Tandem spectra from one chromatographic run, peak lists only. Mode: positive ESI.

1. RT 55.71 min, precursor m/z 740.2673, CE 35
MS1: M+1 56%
ProductMz | I
397.284 | 0.09
547.312 | 0.05
575.256 | 0.17
592.378 | 0.06
593.402 | 0.35
611.426 | 0.32
629.161 | 0.07
647.463 | 0.05
665.353 | 0.12
704.260 | 0.72
721.851 | 0.46
722.463 | 1.00

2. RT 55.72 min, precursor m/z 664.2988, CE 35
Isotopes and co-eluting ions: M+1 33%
ProductMz | I
255.183 | 0.07
274.201 | 0.07
308.123 | 0.07
357.249 | 0.12
391.279 | 0.09
517.380 | 0.14
518.272 | 0.08
535.323 | 1.00
589.431 | 0.05
646.439 | 0.05

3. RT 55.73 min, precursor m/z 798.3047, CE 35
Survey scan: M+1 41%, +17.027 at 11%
ProductMz | I
259.206 | 0.05
343.230 | 0.06
489.364 | 0.06
490.264 | 0.04
566.299 | 0.06
576.368 | 0.11
593.259 | 0.05
594.385 | 0.20
634.378 | 0.05
651.359 | 1.00
668.648 | 0.12
669.426 | 0.62
705.337 | 0.05
723.292 | 0.17
753.474 | 0.05
754.489 | 0.09
762.387 | 0.11
779.177 | 0.05
780.395 | 0.92

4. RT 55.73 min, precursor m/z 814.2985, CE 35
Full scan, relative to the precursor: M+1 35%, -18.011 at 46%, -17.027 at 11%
ProductMz | I
669.354 | 0.43
686.342 | 0.06
687.269 | 0.27
780.431 | 0.05
797.883 | 0.28
798.540 | 1.00

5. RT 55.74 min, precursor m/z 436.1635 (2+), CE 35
ProductMz | I
306.275 | 0.05
307.477 | 0.04
308.162 | 0.18
320.215 | 0.05
362.824 | 1.00
371.797 | 0.39
398.839 | 0.17
407.149 | 0.05
417.379 | 0.20
418.343 | 0.39
419.337 | 0.04
426.718 | 0.07
427.488 | 0.15
564.343 | 0.10
590.269 | 0.07
595.555 | 0.04

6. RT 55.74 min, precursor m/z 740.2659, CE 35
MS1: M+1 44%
ProductMz | I
397.104 | 0.06
566.473 | 0.04
575.279 | 0.08
593.318 | 0.16
611.291 | 0.22
665.349 | 0.14
704.394 | 0.27
721.514 | 0.06
722.284 | 1.00

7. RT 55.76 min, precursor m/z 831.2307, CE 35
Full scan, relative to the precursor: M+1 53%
ProductMz | I
271.081 | 1.00
433.190 | 0.05
519.154 | 0.78
547.286 | 0.06
565.306 | 0.09
583.264 | 0.13
745.272 | 0.05
795.150 | 0.08
812.789 | 0.10
813.442 | 0.17

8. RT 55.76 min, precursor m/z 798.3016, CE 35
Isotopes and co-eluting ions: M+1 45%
ProductMz | I
472.367 | 0.04
548.438 | 0.06
566.232 | 0.08
576.277 | 0.17
594.179 | 0.23
633.366 | 0.05
634.441 | 0.07
651.327 | 1.00
668.421 | 0.19
669.318 | 0.63
705.285 | 0.05
723.328 | 0.13
762.364 | 0.14
779.442 | 0.08
780.356 | 0.93

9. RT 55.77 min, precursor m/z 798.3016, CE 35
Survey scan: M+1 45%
ProductMz | I
235.006 | 0.09
271.140 | 0.61
303.164 | 0.08
323.134 | 0.12
433.128 | 0.19
566.509 | 0.09
576.321 | 0.19
577.249 | 0.15
594.255 | 0.30
595.332 | 0.08
617.172 | 0.14
651.377 | 1.00
652.335 | 0.51
668.365 | 0.08
669.319 | 0.85
670.364 | 0.45
723.317 | 0.12
724.461 | 0.08
762.496 | 0.11
763.486 | 0.13
780.360 | 0.77
781.437 | 0.84

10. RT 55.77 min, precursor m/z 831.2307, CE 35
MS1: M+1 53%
ProductMz | I
271.097 | 1.00
272.088 | 0.67
273.159 | 0.14
433.200 | 0.05
434.229 | 0.06
519.194 | 0.49
520.206 | 0.88
521.300 | 0.22
548.415 | 0.06
549.207 | 0.04
566.313 | 0.09
583.571 | 0.13
584.341 | 0.13
796.462 | 0.04
814.305 | 0.39
815.361 | 0.17

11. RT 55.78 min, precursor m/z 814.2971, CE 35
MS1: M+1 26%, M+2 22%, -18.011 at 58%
ProductMz | I
377.226 | 0.05
435.278 | 0.05
482.198 | 0.04
540.173 | 0.08
582.363 | 0.04
583.410 | 0.05
592.228 | 0.08
593.243 | 0.08
610.299 | 0.18
611.354 | 0.04
639.452 | 0.04
649.321 | 0.10
650.457 | 0.08
667.314 | 0.66
668.369 | 0.43
685.328 | 1.00
686.287 | 0.67
740.175 | 0.12
771.563 | 0.04
779.490 | 0.05
796.426 | 0.56
797.478 | 0.66

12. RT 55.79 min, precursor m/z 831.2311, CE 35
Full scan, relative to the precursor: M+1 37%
ProductMz | I
271.083 | 1.00
433.212 | 0.07
519.240 | 0.89
547.227 | 0.05
565.279 | 0.09
583.308 | 0.12
745.200 | 0.06
795.378 | 0.05
813.358 | 0.21

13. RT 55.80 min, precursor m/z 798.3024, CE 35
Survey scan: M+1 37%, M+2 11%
ProductMz | I
235.077 | 0.08
259.272 | 0.10
271.132 | 0.40
343.106 | 0.09
349.142 | 0.08
433.159 | 0.14
566.554 | 0.08
576.222 | 0.24
577.348 | 0.16
594.219 | 0.24
595.332 | 0.15
651.338 | 0.98
652.444 | 0.84
669.295 | 0.95
670.438 | 0.39
705.401 | 0.08
723.352 | 0.17
724.359 | 0.13
762.457 | 0.08
763.472 | 0.10
780.417 | 1.00
781.391 | 0.85

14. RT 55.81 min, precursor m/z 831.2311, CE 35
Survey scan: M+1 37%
ProductMz | I
271.097 | 1.00
272.015 | 0.63
273.143 | 0.08
433.051 | 0.05
434.311 | 0.04
476.313 | 0.05
519.153 | 0.60
520.188 | 0.88
521.229 | 0.18
548.297 | 0.07
566.345 | 0.08
583.479 | 0.06
584.387 | 0.16
746.367 | 0.07
796.302 | 0.05
814.285 | 0.33
815.305 | 0.09

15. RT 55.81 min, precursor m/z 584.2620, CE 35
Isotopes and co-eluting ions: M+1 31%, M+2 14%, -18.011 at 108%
ProductMz | I
259.215 | 0.15
274.128 | 0.07
325.328 | 0.09
334.364 | 0.05
419.370 | 0.08
437.315 | 1.00
455.047 | 0.21
491.372 | 0.12
509.318 | 0.07
548.278 | 0.21
565.504 | 0.24
566.308 | 0.85

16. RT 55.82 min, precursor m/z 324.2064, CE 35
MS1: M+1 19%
ProductMz | I
268.132 | 1.00

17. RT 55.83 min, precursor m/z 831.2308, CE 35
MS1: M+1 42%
ProductMz | I
271.082 | 1.00
272.151 | 0.09
433.188 | 0.06
519.206 | 0.87
520.239 | 0.11
547.194 | 0.06
565.231 | 0.07
583.271 | 0.12
795.301 | 0.04
813.242 | 0.21
814.273 | 0.05

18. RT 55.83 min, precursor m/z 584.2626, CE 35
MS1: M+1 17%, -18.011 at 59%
ProductMz | I
259.241 | 0.13
274.125 | 0.05
419.234 | 0.07
437.274 | 1.00
455.179 | 0.12
491.322 | 0.11
548.399 | 0.11
565.564 | 0.16
566.326 | 0.74

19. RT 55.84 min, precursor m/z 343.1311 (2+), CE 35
ProductMz | I
130.065 | 0.27
132.092 | 0.10
153.071 | 0.51
222.557 | 0.12
274.137 | 0.25
282.793 | 0.26
298.743 | 0.30
299.767 | 0.10
308.117 | 0.19
311.474 | 0.20
320.337 | 0.20
324.368 | 0.15
325.332 | 0.86
334.317 | 1.00
378.391 | 0.11
404.197 | 0.13
435.279 | 0.13
444.013 | 0.79
533.207 | 0.20
538.401 | 0.11
556.227 | 0.16
564.328 | 0.12

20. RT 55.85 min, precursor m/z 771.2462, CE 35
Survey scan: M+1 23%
ProductMz | I
271.084 | 1.00
433.156 | 0.16
591.261 | 0.07
609.257 | 0.08
641.614 | 0.04
752.602 | 0.12
753.295 | 0.23

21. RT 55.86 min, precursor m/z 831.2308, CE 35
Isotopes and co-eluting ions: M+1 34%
ProductMz | I
271.097 | 1.00
272.190 | 0.08
313.138 | 0.05
433.143 | 0.08
519.164 | 0.90
520.185 | 0.12
547.230 | 0.05
565.224 | 0.08
583.217 | 0.11
745.168 | 0.05
813.195 | 0.20
814.225 | 0.08

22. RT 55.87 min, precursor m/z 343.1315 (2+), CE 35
ProductMz | I
130.043 | 0.27
132.045 | 0.15
153.031 | 0.53
274.184 | 0.21
282.782 | 0.32
298.761 | 0.49
299.750 | 0.12
308.161 | 0.24
311.521 | 0.25
320.186 | 0.30
324.406 | 0.16
325.283 | 0.82
334.297 | 1.00
378.251 | 0.16
404.176 | 0.14
435.348 | 0.14
444.060 | 0.95
515.227 | 0.11
533.200 | 0.26
554.420 | 0.11
556.311 | 0.21
564.261 | 0.14

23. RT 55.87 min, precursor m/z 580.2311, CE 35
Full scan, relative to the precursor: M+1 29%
ProductMz | I
330.196 | 0.04
415.304 | 0.13
433.210 | 1.00
451.173 | 0.07
505.400 | 0.07
561.327 | 0.05
562.387 | 0.10

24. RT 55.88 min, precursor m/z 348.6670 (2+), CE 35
ProductMz | I
130.016 | 0.15
161.086 | 0.07
179.056 | 0.23
189.096 | 0.12
257.206 | 0.06
308.109 | 0.81
309.248 | 0.06
311.419 | 0.07
317.248 | 0.27
330.330 | 0.07
331.375 | 0.08
332.836 | 0.13
340.092 | 0.35
340.759 | 0.06
362.316 | 0.05
372.306 | 0.09
379.344 | 0.22
389.338 | 1.00
390.359 | 0.16
423.341 | 0.13
567.369 | 0.19
613.250 | 0.05

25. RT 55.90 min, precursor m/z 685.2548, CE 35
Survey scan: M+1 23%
ProductMz | I
411.340 | 0.10
435.414 | 0.14
538.324 | 0.17
540.301 | 0.09
546.483 | 0.09
556.302 | 1.00
564.333 | 0.16
610.382 | 0.07
623.332 | 0.05
641.362 | 0.04
666.711 | 0.04
667.386 | 0.20

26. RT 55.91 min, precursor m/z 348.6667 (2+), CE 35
ProductMz | I
130.062 | 0.18
179.053 | 0.23
189.107 | 0.12
233.170 | 0.07
243.093 | 0.06
257.141 | 0.06
291.201 | 0.06
308.081 | 0.85
309.128 | 0.06
311.843 | 0.05
317.180 | 0.20
330.175 | 0.07
332.614 | 0.14
340.147 | 0.25
340.830 | 0.06
362.368 | 0.09
372.408 | 0.06
379.334 | 0.19
389.352 | 1.00
390.387 | 0.19
423.415 | 0.11
567.376 | 0.21

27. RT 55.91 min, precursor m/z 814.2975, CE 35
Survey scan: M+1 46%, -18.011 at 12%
ProductMz | I
343.293 | 0.08
541.260 | 0.08
564.437 | 0.05
574.344 | 0.07
582.312 | 0.10
592.215 | 0.12
593.303 | 0.12
610.235 | 0.19
611.177 | 0.07
649.262 | 0.07
650.354 | 0.10
667.276 | 0.73
668.405 | 0.46
685.257 | 1.00
686.311 | 0.44
721.437 | 0.04
732.437 | 0.06
739.444 | 0.09
740.439 | 0.07
779.513 | 0.09
796.451 | 0.32
797.314 | 0.47

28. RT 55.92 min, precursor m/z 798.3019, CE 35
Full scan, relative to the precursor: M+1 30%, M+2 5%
ProductMz | I
259.193 | 0.10
491.405 | 0.05
567.318 | 0.07
577.306 | 0.17
578.282 | 0.15
594.497 | 0.06
595.333 | 0.08
596.369 | 0.15
635.494 | 0.07
651.594 | 0.28
652.349 | 0.72
653.353 | 0.73
669.255 | 0.10
670.419 | 0.65
671.329 | 0.50
707.531 | 0.06
724.369 | 0.17
725.379 | 0.11
763.393 | 0.08
764.464 | 0.15
781.328 | 0.81
782.426 | 1.00

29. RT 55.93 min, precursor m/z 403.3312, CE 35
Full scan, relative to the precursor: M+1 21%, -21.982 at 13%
ProductMz | I
176.057 | 0.36
188.037 | 0.95
190.081 | 0.17
208.142 | 0.04
229.167 | 0.06
284.273 | 0.10
326.378 | 1.00
344.261 | 0.27
385.290 | 0.26
386.282 | 0.07

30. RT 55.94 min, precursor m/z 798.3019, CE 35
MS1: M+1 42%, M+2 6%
ProductMz | I
259.145 | 0.10
438.364 | 0.05
567.328 | 0.10
568.338 | 0.10
577.527 | 0.15
578.322 | 0.15
594.435 | 0.09
595.287 | 0.17
596.204 | 0.16
635.363 | 0.05
651.297 | 0.20
652.396 | 0.79
653.373 | 0.84
669.540 | 0.14
670.398 | 0.63
671.436 | 0.55
724.543 | 0.13
725.406 | 0.06
763.538 | 0.10
764.425 | 0.09
781.327 | 0.89
782.421 | 1.00

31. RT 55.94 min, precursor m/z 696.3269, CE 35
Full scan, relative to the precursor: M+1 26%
ProductMz | I
330.348 | 0.15
347.369 | 0.06
361.408 | 0.24
362.378 | 0.55
379.347 | 1.00
566.870 | 0.12
567.576 | 0.16
651.529 | 0.05
677.484 | 0.11
678.474 | 0.12

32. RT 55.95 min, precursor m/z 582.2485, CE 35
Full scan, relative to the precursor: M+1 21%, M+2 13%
ProductMz | I
274.136 | 0.05
309.182 | 0.08
409.211 | 0.10
416.360 | 0.12
417.292 | 0.13
427.205 | 0.28
428.293 | 0.05
433.204 | 0.23
434.223 | 1.00
435.297 | 0.52
453.218 | 0.13
506.309 | 0.08
507.308 | 0.11
545.339 | 0.05
546.365 | 0.07
563.534 | 0.17
564.306 | 0.55

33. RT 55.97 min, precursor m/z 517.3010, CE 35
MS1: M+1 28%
ProductMz | I
388.375 | 1.00
389.427 | 0.45
499.414 | 0.06
500.373 | 0.16
501.477 | 0.09

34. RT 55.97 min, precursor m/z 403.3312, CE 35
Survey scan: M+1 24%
ProductMz | I
176.083 | 0.38
188.087 | 0.99
190.105 | 0.21
208.123 | 0.05
229.193 | 0.06
284.274 | 0.10
326.284 | 1.00
344.295 | 0.28
385.311 | 0.28
386.274 | 0.07

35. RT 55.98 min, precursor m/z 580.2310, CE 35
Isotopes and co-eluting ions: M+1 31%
ProductMz | I
307.229 | 0.05
309.258 | 0.07
331.234 | 0.05
409.175 | 0.11
416.305 | 0.10
417.269 | 0.09
427.197 | 0.29
428.304 | 0.07
433.255 | 0.29
434.266 | 1.00
435.259 | 0.50
453.407 | 0.09
506.342 | 0.10
507.339 | 0.13
545.350 | 0.07
546.365 | 0.07
563.340 | 0.15
564.319 | 0.61

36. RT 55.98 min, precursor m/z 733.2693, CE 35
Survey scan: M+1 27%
ProductMz | I
234.148 | 0.04
271.196 | 0.25
423.280 | 0.06
432.808 | 0.08
527.717 | 0.04
535.446 | 0.09
553.391 | 0.11
561.004 | 0.04
603.505 | 0.07
609.424 | 0.04
642.817 | 0.08
643.617 | 0.04
679.244 | 0.05
689.828 | 0.08
696.502 | 0.04
712.699 | 0.08
714.657 | 0.27
715.378 | 1.00
723.802 | 0.05

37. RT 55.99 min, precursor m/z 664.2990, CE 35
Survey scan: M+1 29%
ProductMz | I
255.139 | 0.12
274.119 | 0.09
308.175 | 0.13
357.299 | 0.20
358.375 | 0.08
391.305 | 0.11
517.308 | 0.13
518.383 | 0.17
519.380 | 0.06
535.331 | 1.00
536.380 | 0.52
589.471 | 0.13
590.514 | 0.05
601.455 | 0.06
646.845 | 0.06
647.579 | 0.07

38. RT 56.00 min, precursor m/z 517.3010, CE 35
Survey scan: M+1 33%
ProductMz | I
356.332 | 0.04
388.328 | 1.00
389.449 | 0.51
499.460 | 0.07
500.424 | 0.16
501.422 | 0.09

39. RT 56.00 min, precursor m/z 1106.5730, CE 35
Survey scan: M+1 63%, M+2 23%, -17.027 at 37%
ProductMz | I
401.187 | 0.20
747.826 | 0.17
786.064 | 0.33
828.634 | 0.24
858.152 | 0.33
943.965 | 0.18
976.706 | 0.16
978.672 | 0.55
1018.267 | 0.45
1043.995 | 0.20
1062.290 | 1.00
1076.698 | 0.30
1088.531 | 0.83

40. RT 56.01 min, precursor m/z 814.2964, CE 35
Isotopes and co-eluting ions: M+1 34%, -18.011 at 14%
ProductMz | I
343.239 | 0.08
472.201 | 0.06
506.243 | 0.05
592.210 | 0.21
610.238 | 0.28
649.398 | 0.13
667.378 | 0.74
684.174 | 0.06
685.375 | 1.00
739.538 | 0.10
778.546 | 0.07
795.669 | 0.12
796.380 | 0.62

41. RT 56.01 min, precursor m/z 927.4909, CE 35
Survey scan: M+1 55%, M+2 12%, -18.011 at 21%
ProductMz | I
357.219 | 0.12
453.468 | 0.11
471.329 | 0.30
581.074 | 0.10
704.281 | 0.17
716.735 | 0.14
723.221 | 0.15
752.414 | 0.14
762.053 | 0.18
763.417 | 0.22
765.190 | 0.16
779.347 | 1.00
780.504 | 0.37
797.475 | 0.25
798.593 | 0.15
834.199 | 0.11
840.855 | 0.24
890.834 | 0.10
891.679 | 0.12
908.358 | 0.48
909.607 | 0.36
910.785 | 0.11

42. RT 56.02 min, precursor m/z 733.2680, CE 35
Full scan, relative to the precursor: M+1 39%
ProductMz | I
271.193 | 0.20
323.343 | 0.04
402.983 | 0.04
433.067 | 0.05
471.082 | 0.05
514.402 | 0.04
535.307 | 0.19
553.472 | 0.12
571.472 | 0.11
585.498 | 0.05
586.450 | 0.08
603.757 | 0.05
624.304 | 0.05
628.355 | 0.06
667.572 | 0.05
680.186 | 0.08
689.566 | 0.07
697.647 | 0.12
714.661 | 0.57
715.400 | 1.00
716.767 | 0.05

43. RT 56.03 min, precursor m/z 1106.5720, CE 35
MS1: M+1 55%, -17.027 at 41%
ProductMz | I
700.809 | 0.35
865.376 | 0.17
977.261 | 0.17
1046.909 | 0.31
1076.236 | 0.71
1087.520 | 1.00
1088.653 | 0.46

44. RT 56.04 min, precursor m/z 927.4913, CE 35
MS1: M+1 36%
ProductMz | I
298.201 | 0.37
428.181 | 0.25
576.300 | 0.22
615.348 | 0.14
633.329 | 0.39
634.680 | 0.16
695.811 | 0.16
704.199 | 0.39
705.529 | 0.16
729.276 | 0.20
761.552 | 0.31
779.512 | 0.92
780.475 | 0.97
794.965 | 0.24
797.367 | 0.29
798.528 | 0.21
850.837 | 0.12
866.567 | 0.14
908.608 | 1.00
909.586 | 0.59
910.203 | 0.13
912.446 | 0.13

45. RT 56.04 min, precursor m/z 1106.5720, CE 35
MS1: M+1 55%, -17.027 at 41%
ProductMz | I
442.270 | 0.89
566.302 | 0.49
768.509 | 0.35
788.872 | 0.72
791.537 | 0.81
800.538 | 0.38
850.756 | 0.38
928.396 | 0.78
978.510 | 0.89
1014.162 | 0.25
1027.370 | 0.66
1049.624 | 0.28
1053.277 | 1.00
1088.697 | 0.91

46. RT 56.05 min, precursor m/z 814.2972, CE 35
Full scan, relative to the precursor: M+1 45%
ProductMz | I
506.144 | 0.05
574.337 | 0.04
592.403 | 0.20
610.305 | 0.22
649.411 | 0.12
667.354 | 0.93
684.656 | 0.07
685.322 | 0.91
738.779 | 0.05
739.463 | 0.13
778.542 | 0.09
796.402 | 1.00

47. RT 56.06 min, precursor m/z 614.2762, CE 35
ProductMz | I
338.271 | 0.21
381.370 | 0.10
382.094 | 0.06
435.383 | 0.08
441.351 | 0.05
447.371 | 0.05
449.348 | 0.24
453.381 | 0.09
466.375 | 0.07
467.354 | 0.40
484.235 | 0.49
485.176 | 0.28
510.757 | 0.05
538.377 | 0.27
539.470 | 0.13
550.291 | 0.07
564.201 | 0.35
577.227 | 0.06
581.563 | 0.05
582.399 | 0.10
595.243 | 0.48
596.409 | 1.00

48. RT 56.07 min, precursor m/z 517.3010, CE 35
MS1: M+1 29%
ProductMz | I
356.431 | 0.05
371.408 | 0.04
388.353 | 1.00
499.385 | 0.07
500.459 | 0.14

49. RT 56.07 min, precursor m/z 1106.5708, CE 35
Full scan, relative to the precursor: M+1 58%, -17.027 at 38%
ProductMz | I
559.698 | 0.18
590.232 | 0.64
742.219 | 0.16
765.155 | 1.00
843.556 | 0.19
928.435 | 0.93
931.231 | 0.19
991.542 | 0.38
1059.219 | 0.35
1061.829 | 0.31
1077.453 | 0.61
1089.498 | 0.42

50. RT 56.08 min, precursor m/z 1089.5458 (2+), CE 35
ProductMz | I
352.189 | 0.97
506.626 | 0.67
535.429 | 0.51
633.349 | 0.23
770.638 | 0.42
790.536 | 0.55
927.846 | 0.38
943.601 | 1.00
950.036 | 0.21
1018.357 | 0.67
1071.357 | 0.36
1075.654 | 0.83

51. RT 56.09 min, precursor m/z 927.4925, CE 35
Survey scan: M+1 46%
ProductMz | I
310.063 | 0.13
325.936 | 0.18
439.400 | 0.19
558.245 | 0.17
594.718 | 0.13
621.499 | 0.17
635.456 | 0.18
651.461 | 0.39
697.814 | 0.18
711.474 | 0.21
762.454 | 0.26
763.824 | 0.13
780.493 | 0.20
781.531 | 0.40
798.352 | 0.33
799.418 | 0.58
828.431 | 0.12
871.537 | 0.14
905.094 | 0.31
909.326 | 0.19
910.503 | 1.00
916.323 | 0.31

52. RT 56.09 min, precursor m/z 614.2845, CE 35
ProductMz | I
338.222 | 0.08
364.094 | 0.08
381.226 | 0.08
435.137 | 0.09
449.225 | 0.14
453.203 | 0.12
466.380 | 0.08
467.342 | 0.74
484.211 | 0.28
485.267 | 0.22
505.399 | 0.12
523.336 | 0.11
538.445 | 0.12
539.306 | 0.22
541.476 | 0.11
550.377 | 0.07
564.494 | 0.48
578.507 | 0.09
581.266 | 0.07
582.119 | 0.10
595.655 | 1.00
596.410 | 0.75

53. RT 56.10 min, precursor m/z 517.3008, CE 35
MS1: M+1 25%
ProductMz | I
356.325 | 0.05
388.345 | 1.00
499.369 | 0.06
500.397 | 0.14

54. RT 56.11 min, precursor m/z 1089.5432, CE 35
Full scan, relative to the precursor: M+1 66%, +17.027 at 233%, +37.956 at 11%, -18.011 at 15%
ProductMz | I
417.941 | 0.19
470.364 | 0.09
660.269 | 0.31
815.453 | 0.27
870.062 | 0.09
960.762 | 0.13
992.101 | 1.00
1041.721 | 0.65
1053.647 | 0.17
1060.826 | 0.13
1071.319 | 0.31

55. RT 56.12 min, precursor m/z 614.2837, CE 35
ProductMz | I
338.247 | 0.07
425.454 | 0.05
435.180 | 0.11
442.138 | 0.06
449.143 | 0.07
451.369 | 0.05
452.367 | 0.05
467.323 | 0.53
484.142 | 0.28
485.250 | 0.15
522.816 | 0.07
538.316 | 0.15
539.421 | 0.19
553.491 | 0.08
564.417 | 0.56
567.373 | 0.09
581.541 | 0.11
582.318 | 0.19
595.414 | 0.62
596.339 | 1.00
597.447 | 0.08
605.398 | 0.07

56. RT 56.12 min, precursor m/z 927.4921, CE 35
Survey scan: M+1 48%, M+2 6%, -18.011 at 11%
ProductMz | I
298.106 | 0.18
475.417 | 0.16
537.473 | 0.21
617.553 | 0.29
625.040 | 0.19
670.202 | 0.18
705.340 | 0.16
723.310 | 0.25
763.741 | 0.19
781.115 | 0.63
781.759 | 0.17
794.104 | 0.20
799.126 | 0.25
799.756 | 0.26
821.465 | 0.19
869.502 | 0.22
871.573 | 0.16
884.484 | 0.24
892.863 | 0.16
893.595 | 0.17
909.964 | 1.00
910.724 | 0.75

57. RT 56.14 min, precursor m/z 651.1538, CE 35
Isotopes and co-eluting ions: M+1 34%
ProductMz | I
271.102 | 1.00
433.162 | 0.04
519.136 | 0.67
632.303 | 0.07

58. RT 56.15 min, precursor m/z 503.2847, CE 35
ProductMz | I
339.418 | 0.06
356.217 | 0.10
371.375 | 0.05
374.334 | 0.08
377.358 | 0.04
388.420 | 0.33
408.370 | 0.07
419.313 | 0.06
427.496 | 0.04
436.322 | 0.10
437.381 | 0.08
440.290 | 0.08
453.422 | 0.10
454.462 | 0.16
459.465 | 0.33
471.394 | 0.20
485.381 | 0.72
486.348 | 1.00

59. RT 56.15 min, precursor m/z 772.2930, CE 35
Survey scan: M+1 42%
ProductMz | I
447.064 | 0.08
465.249 | 0.04
607.275 | 0.11
625.407 | 0.21
643.288 | 0.15
697.427 | 0.05
718.427 | 0.06
722.400 | 0.08
736.361 | 0.22
740.373 | 0.26
753.778 | 0.06
754.454 | 1.00

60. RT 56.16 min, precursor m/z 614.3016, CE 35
ProductMz | I
257.150 | 0.06
308.182 | 0.06
381.221 | 0.06
435.423 | 0.16
449.335 | 0.22
451.383 | 0.07
453.214 | 0.13
459.424 | 0.09
467.294 | 0.76
484.329 | 0.22
485.341 | 0.23
518.552 | 0.07
538.500 | 0.07
539.376 | 0.08
551.288 | 0.06
553.678 | 0.06
564.371 | 0.83
578.249 | 0.07
581.490 | 0.22
582.446 | 0.09
595.368 | 0.72
596.290 | 1.00

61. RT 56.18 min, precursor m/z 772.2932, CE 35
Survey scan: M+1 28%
ProductMz | I
607.388 | 0.06
625.294 | 0.15
643.324 | 0.11
697.419 | 0.07
718.401 | 0.05
722.297 | 0.06
736.456 | 0.15
740.314 | 0.16
753.763 | 0.10
754.433 | 1.00

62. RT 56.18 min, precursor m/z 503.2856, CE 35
ProductMz | I
339.389 | 0.05
356.312 | 0.11
371.392 | 0.05
374.400 | 0.06
388.415 | 0.36
408.294 | 0.05
419.384 | 0.06
427.401 | 0.04
436.301 | 0.14
437.335 | 0.06
440.457 | 0.05
453.331 | 0.06
454.285 | 0.18
459.398 | 0.40
471.394 | 0.19
485.387 | 0.85
486.421 | 1.00

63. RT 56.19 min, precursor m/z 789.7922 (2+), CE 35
ProductMz | I
625.367 | 0.34
643.318 | 0.43
661.387 | 0.08
722.355 | 0.10
740.469 | 0.26
754.477 | 0.63
771.714 | 0.18
772.380 | 1.00

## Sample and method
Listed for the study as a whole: Petroselinum crispum, blank sample
Acquired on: LTQ-FT (Thermo Fisher Scientific)
Sample: treatment: cultivation shelf grown; tissue: root; organism: Petroselinum crispum; cultivar: Paramount
Data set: LC-MS analysis of parsley
Accession: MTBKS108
